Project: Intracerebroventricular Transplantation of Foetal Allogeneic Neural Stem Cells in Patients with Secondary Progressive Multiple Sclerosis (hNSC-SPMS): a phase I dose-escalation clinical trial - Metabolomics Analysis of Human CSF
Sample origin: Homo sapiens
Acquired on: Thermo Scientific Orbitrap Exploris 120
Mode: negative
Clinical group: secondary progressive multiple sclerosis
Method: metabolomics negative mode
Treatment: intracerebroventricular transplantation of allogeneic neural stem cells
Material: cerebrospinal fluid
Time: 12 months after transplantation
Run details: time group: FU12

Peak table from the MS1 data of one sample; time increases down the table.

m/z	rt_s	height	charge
672.1530	159	9.6e4	-
788.1435	159	8.1e4	-
255.0879	159	7.5e4	-
387.2752	159	7.2e4	-
84.9512	159	7.0e4	-
275.0364	159	5.9e4	-
893.1561	159	1.2e6	-
537.1322	159	8.2e5	-
861.0750	159	7.6e5	1
523.1165	159	3.5e5	-
807.1587	159	2.0e5	-
417.3221	159	1.5e5	-
225.0077	159	1.4e5	-
794.1410	159	1.2e5	-
113.9889	159	6.2e4	-
725.0870	160	8.6e5	1
513.0877	160	3.5e5	1
161.0456	160	2.2e5	-
752.1062	160	1.7e5	1
218.8521	160	9.5e4	-
168.9894	160	9.0e4	-
313.1646	160	8.0e4	-
375.2757	160	3.7e5	1
477.1109	160	2.3e5	-
593.1220	160	9.2e4	-
351.2307	160	8.5e4	-
135.0425	160	6.6e4	-
93.0206	160	1.6e5	-
581.0490	160	1.2e5	-
372.2940	160	1.1e5	-
657.0483	160	8.8e4	-
157.0871	160	8.1e4	-
374.1168	161	5.9e5	1
99.9257	161	4.7e5	-
791.0332	161	2.6e5	-
326.1877	161	2.2e5	-
116.9724	161	1.9e5	-
112.9881	161	1.8e5	-
742.5393	161	1.4e5	-
411.1694	161	1.2e5	-
179.0562	161	9.7e4	-
866.5918	161	8.4e4	-
367.2695	161	6.9e4	-
358.1042	161	1.2e6	1
239.0776	161	9.5e5	-
816.5762	161	9.1e5	1
391.3149	161	8.6e5	1
227.2017	161	8.2e5	-
89.0244	161	7.5e5	-
349.0727	161	5.9e5	-
315.0930	161	5.1e5	-
127.0013	161	4.9e5	-
844.6074	161	4.5e5	1
593.1767	161	4.3e5	1
283.2643	161	4.3e5	-
521.1373	161	4.1e5	-
840.5759	161	3.9e5	1
802.5603	161	3.8e5	1
103.0401	161	3.6e5	-
659.0273	161	3.3e5	1
375.1139	161	2.8e5	-
792.5319	161	2.7e5	-
826.5601	161	2.5e5	1
128.0353	161	2.3e5	-
88.0040	161	2.2e5	-
129.0557	161	2.2e5	-
830.5920	161	2.2e5	-
467.1232	161	2.2e5	-
134.0472	161	2.1e5	-
593.3732	161	2.1e5	1
94.9808	161	2.0e5	-
469.2833	161	2.0e5	-
785.0532	161	1.9e5	-
285.0832	161	1.9e5	-
831.5948	161	1.9e5	-
868.6063	161	1.8e5	-
750.5442	161	1.6e5	-
281.2487	161	1.5e5	-
163.0401	161	1.5e5	-
820.5624	161	1.5e5	-
317.0370	161	1.4e5	-
816.5315	161	1.3e5	-
275.0544	161	1.2e5	-
523.1343	161	1.2e5	-
776.5598	161	1.1e5	-
383.1568	161	1.1e5	-
121.0296	161	1.1e5	-
351.0696	161	1.1e5	-
828.5734	161	1.0e5	-
149.0609	161	1.0e5	-
611.3836	161	1.0e5	-
410.9954	161	9.2e4	-
579.3573	161	9.1e4	-
408.2671	161	8.9e4	-
117.0193	161	8.6e4	-
116.9439	161	8.5e4	-
187.0976	161	8.2e4	-
143.0714	161	8.1e4	-
761.5814	161	7.9e4	-
161.9137	161	7.8e4	-
